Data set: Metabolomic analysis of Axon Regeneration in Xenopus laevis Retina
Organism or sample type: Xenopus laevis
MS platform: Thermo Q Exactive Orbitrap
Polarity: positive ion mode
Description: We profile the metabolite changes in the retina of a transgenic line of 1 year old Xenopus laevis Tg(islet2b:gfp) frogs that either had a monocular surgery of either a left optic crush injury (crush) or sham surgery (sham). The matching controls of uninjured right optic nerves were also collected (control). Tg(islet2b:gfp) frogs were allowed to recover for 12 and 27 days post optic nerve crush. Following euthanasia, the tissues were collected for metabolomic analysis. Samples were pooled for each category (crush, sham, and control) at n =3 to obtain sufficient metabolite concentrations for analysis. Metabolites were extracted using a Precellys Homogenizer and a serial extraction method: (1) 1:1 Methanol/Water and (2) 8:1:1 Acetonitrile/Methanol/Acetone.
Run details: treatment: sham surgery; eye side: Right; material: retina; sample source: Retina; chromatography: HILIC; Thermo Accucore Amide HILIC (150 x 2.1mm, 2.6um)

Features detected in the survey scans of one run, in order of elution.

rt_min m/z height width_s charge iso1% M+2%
1.56 100.0871 2.7e5 28 - - -
1.56 226.0113 2.6e5 7 - - -
1.56 420.3303 2.6e5 49 - - -
1.56 336.3096 2.5e5 25 - - -
1.56 449.3722 2.5e5 16 - - -
1.56 806.0957 2.3e5 8 1 35 -
1.56 581.9146 2.2e5 7 - - -
1.56 533.8820 2.2e5 13 - - -
1.56 698.4218 2.1e5 23 - - -
1.56 610.9301 2.1e5 7 - - -
1.56 595.9301 2.0e5 7 - - -
1.56 523.8613 1.9e5 12 - - -
1.56 319.1812 1.8e5 12 - - -
1.56 593.9037 1.8e5 8 - - -
1.56 447.3817 1.7e5 14 - - -
1.56 568.9198 1.6e5 10 - - -
1.56 592.9199 1.6e5 13 - - -
1.56 843.1273 1.5e5 7 - - -
1.56 579.8885 1.5e5 10 - - -
1.56 568.3397 1.5e5 18 - - -
1.56 519.8666 1.5e5 13 - - -
1.56 175.0007 1.5e5 7 - - -
1.56 563.9045 1.5e5 13 - - -
1.56 823.1217 1.4e5 4 - - -
1.56 546.8781 1.3e5 14 - - -
1.56 445.3339 1.2e5 24 - - -
1.56 558.8986 1.2e5 10 - - -
1.56 445.3408 1.1e5 22 - - -
1.56 792.0796 1.1e5 6 - - -
1.56 526.8725 1.1e5 6 - - -
1.56 212.9854 1.1e5 7 - - -
1.56 601.9199 1.1e5 7 - - -
1.56 457.2926 1.0e5 24 - - -
1.56 535.8819 9.9e4 5 - - -
1.56 351.3286 9.5e4 6 - - -
1.56 321.1784 7.9e4 7 - - -
1.56 587.9042 7.5e4 5 - - -
1.58 540.4241 3.4e5 5 - - -
1.58 502.3722 1.1e5 8 - - -
1.58 699.5362 1.1e5 20 - - -
1.58 326.2526 9.8e4 28 - - -
1.58 236.1121 9.4e4 32 - - -
1.58 421.2311 8.6e4 9 - - -
1.58 108.0683 7.1e4 13 - - -
1.60 164.0913 8.1e4 14 - - -
1.62 146.9799 6.3e5 9 - - -
1.62 122.0810 4.9e5 23 - - -
1.62 138.1217 4.8e5 22 - - -
1.62 184.9850 2.0e5 7 - - -
1.62 228.0068 1.1e5 7 - - -
1.62 87.7025 7.1e4 14 - - -
1.62 223.1726 7.0e4 12 - - -
1.63 328.1406 6.8e5 10 1 25 -
1.63 337.1452 3.5e5 19 - - -
1.63 551.8933 3.3e5 10 - - -
1.63 325.1171 2.4e5 6 - - -
1.63 139.1226 2.4e5 23 - - -
1.63 165.0504 2.3e5 8 - - -
1.63 203.9949 2.1e5 7 - - -
1.63 530.3458 1.6e5 17 - - -
1.63 572.9142 1.5e5 13 - - -
1.63 578.9216 1.2e5 13 - - -
1.63 217.9779 1.1e5 8 - - -
1.63 193.1429 1.1e5 10 - - -
1.63 634.9299 9.6e4 12 - - -
1.63 590.4242 8.5e4 14 - - -
1.63 114.1107 7.9e4 12 - - -
1.63 820.1110 7.7e4 7 - - -
1.67 207.1122 4.2e5 18 - - -
1.67 224.1849 4.0e5 25 - - -
1.67 514.3145 3.1e5 16 - - -
1.67 320.1846 1.7e5 15 - - -
1.67 210.0867 1.5e5 20 - - -
1.67 155.1174 1.5e5 19 - - -
1.67 524.3144 1.4e5 20 - - -
1.67 308.2785 1.4e5 16 - - -
1.67 274.1428 1.4e5 13 - - -
1.67 250.1178 1.3e5 18 - - -
1.67 368.4238 1.2e5 27 - - -
1.67 339.1514 1.1e5 7 - - -
1.67 269.2142 1.1e5 19 - - -
1.67 225.1227 1.1e5 17 - - -
1.67 174.1102 1.0e5 20 - - -
1.67 277.0997 9.2e4 12 - - -
1.67 447.2449 8.3e4 10 - - -
1.69 83.0594 4.9e5 18 - - -
1.69 328.2318 3.0e5 17 - - -
1.69 99.0555 1.0e5 21 - - -
1.69 83.0681 9.7e4 18 - - -
1.69 644.4920 7.8e4 13 - - -
1.70 220.0790 1.0e5 13 - - -
1.70 81.0464 8.1e4 12 - - -
1.70 332.2783 8.1e4 10 - - -
1.70 381.3392 7.9e4 6 - - -
1.70 341.0877 7.3e4 7 - - -
1.72 360.3612 4.6e5 19 1 28 -
1.72 231.1122 2.4e5 8 - - -
1.72 79.9901 2.2e5 10 - - -
1.72 88.1124 2.1e5 6 - - -
1.72 206.0782 1.9e5 16 - - -
